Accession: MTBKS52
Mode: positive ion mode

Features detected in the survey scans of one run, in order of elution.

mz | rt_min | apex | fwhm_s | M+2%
732.714 | 17.05 | 2.9e1 | 4 | -
518.470 | 17.05 | 2.6e1 | 4 | -
485.384 | 17.05 | 2.2e1 | 4 | -
452.423 | 17.05 | 1.7e1 | 6 | -
523.507 | 17.06 | 3.4e1 | 9 | -
744.743 | 17.06 | 3.2e1 | 5 | -
371.276 | 17.06 | 3.0e1 | 5 | -
677.483 | 17.06 | 1.9e1 | 5 | -
540.556 | 17.06 | 5.2e1 | 7 | -
563.539 | 17.06 | 5.0e1 | 4 | -
512.521 | 17.06 | 4.6e1 | 6 | -
573.509 | 17.06 | 4.6e1 | 9 | -
510.503 | 17.06 | 4.5e1 | 9 | -
693.713 | 17.06 | 3.2e1 | 7 | -
639.650 | 17.07 | 4.7e1 | 4 | -
146.983 | 17.07 | 4.7e1 | 22 | -
217.108 | 17.07 | 3.3e1 | 13 | -
732.730 | 17.07 | 3.2e1 | 5 | -
493.454 | 17.07 | 2.7e1 | 4 | -
415.310 | 17.07 | 2.7e1 | 6 | -
341.276 | 17.07 | 2.4e1 | 5 | -
158.967 | 17.07 | 1.4e1 | 4 | -
567.566 | 17.08 | 5.7e1 | 13 | -
525.515 | 17.08 | 4.1e1 | 4 | -
641.566 | 17.08 | 3.6e1 | 3 | -
569.598 | 17.08 | 3.6e1 | 3 | -
533.479 | 17.08 | 2.8e1 | 6 | -
514.449 | 17.08 | 1.0e1 | 3 | -
688.674 | 17.09 | 5.8e1 | 3 | -
524.524 | 17.09 | 5.7e1 | 4 | -
686.655 | 17.09 | 5.6e1 | 7 | -
656.610 | 17.09 | 5.2e1 | 8 | -
526.538 | 17.09 | 4.4e1 | 7 | -
716.702 | 17.09 | 4.1e1 | 3 | -
669.608 | 17.09 | 3.3e1 | 7 | -
703.683 | 17.09 | 3.0e1 | 7 | -
102.090 | 17.09 | 2.4e1 | 4 | -
603.561 | 17.10 | 5.3e1 | 5 | -
645.605 | 17.10 | 5.1e1 | 12 | -
539.535 | 17.10 | 4.6e1 | 23 | -
659.631 | 17.10 | 4.6e1 | 3 | -
546.496 | 17.10 | 4.4e1 | 3 | -
657.604 | 17.10 | 4.3e1 | 7 | -
695.700 | 17.10 | 3.0e1 | 4 | -
683.646 | 17.10 | 2.7e1 | 5 | -
722.763 | 17.10 | 2.5e1 | 4 | -
265.965 | 17.10 | 2.3e1 | 6 | -
461.396 | 17.10 | 1.2e1 | 4 | -
651.663 | 17.11 | 5.9e1 | 6 | -
586.533 | 17.11 | 5.0e1 | 7 | -
522.508 | 17.11 | 4.7e1 | 8 | -
357.265 | 17.11 | 4.4e1 | 8 | -
559.500 | 17.11 | 4.2e1 | 10 | -
683.625 | 17.11 | 3.6e1 | 6 | -
441.315 | 17.11 | 3.5e1 | 5 | -
726.672 | 17.11 | 3.0e1 | 3 | -
545.492 | 17.11 | 2.4e1 | 3 | -
530.476 | 17.11 | 2.2e1 | 6 | -
527.428 | 17.11 | 2.2e1 | 9 | -
619.425 | 17.11 | 1.8e1 | 3 | -
577.552 | 17.12 | 5.9e1 | 7 | -
539.528 | 17.12 | 4.6e1 | 5 | -
473.364 | 17.12 | 3.1e1 | 4 | -
529.443 | 17.12 | 2.8e1 | 3 | -
410.353 | 17.12 | 1.6e1 | 4 | -
670.632 | 17.12 | 5.0e1 | 16 | -
401.290 | 17.12 | 3.8e1 | 3 | -
441.302 | 17.12 | 3.8e1 | 4 | -
508.488 | 17.12 | 3.6e1 | 5 | -
734.729 | 17.12 | 3.2e1 | 4 | -
464.404 | 17.12 | 2.6e1 | 3 | -
511.491 | 17.12 | 2.6e1 | 4 | -
479.427 | 17.12 | 2.0e1 | 13 | -
768.737 | 17.12 | 1.7e1 | 4 | -
182.196 | 17.13 | 5.9e1 | 3 | -
686.663 | 17.13 | 5.4e1 | 4 | -
629.578 | 17.13 | 5.4e1 | 5 | -
702.683 | 17.13 | 5.2e1 | 7 | -
599.537 | 17.13 | 4.7e1 | 6 | -
677.660 | 17.13 | 4.6e1 | 4 | -
532.494 | 17.13 | 3.4e1 | 7 | -
507.475 | 17.13 | 2.9e1 | 11 | -
492.449 | 17.13 | 2.6e1 | 5 | -
415.303 | 17.13 | 2.6e1 | 5 | -
509.485 | 17.13 | 2.5e1 | 9 | -
653.576 | 17.13 | 2.5e1 | 6 | -
600.547 | 17.14 | 5.5e1 | 7 | -
655.601 | 17.14 | 4.9e1 | 11 | -
661.643 | 17.14 | 4.7e1 | 15 | -
587.533 | 17.14 | 4.5e1 | 8 | -
385.294 | 17.14 | 3.7e1 | 4 | -
429.315 | 17.14 | 3.7e1 | 3 | -
746.746 | 17.14 | 2.4e1 | 5 | -
393.305 | 17.14 | 1.8e1 | 6 | -
149.028 | 17.14 | 1.3e1 | 3 | -
331.212 | 17.15 | 1.8e1 | 5 | -
615.561 | 17.16 | 5.2e1 | 9 | -
497.492 | 17.16 | 2.3e1 | 4 | -
541.454 | 17.16 | 2.0e1 | 6 | -
504.456 | 17.16 | 1.6e1 | 3 | -
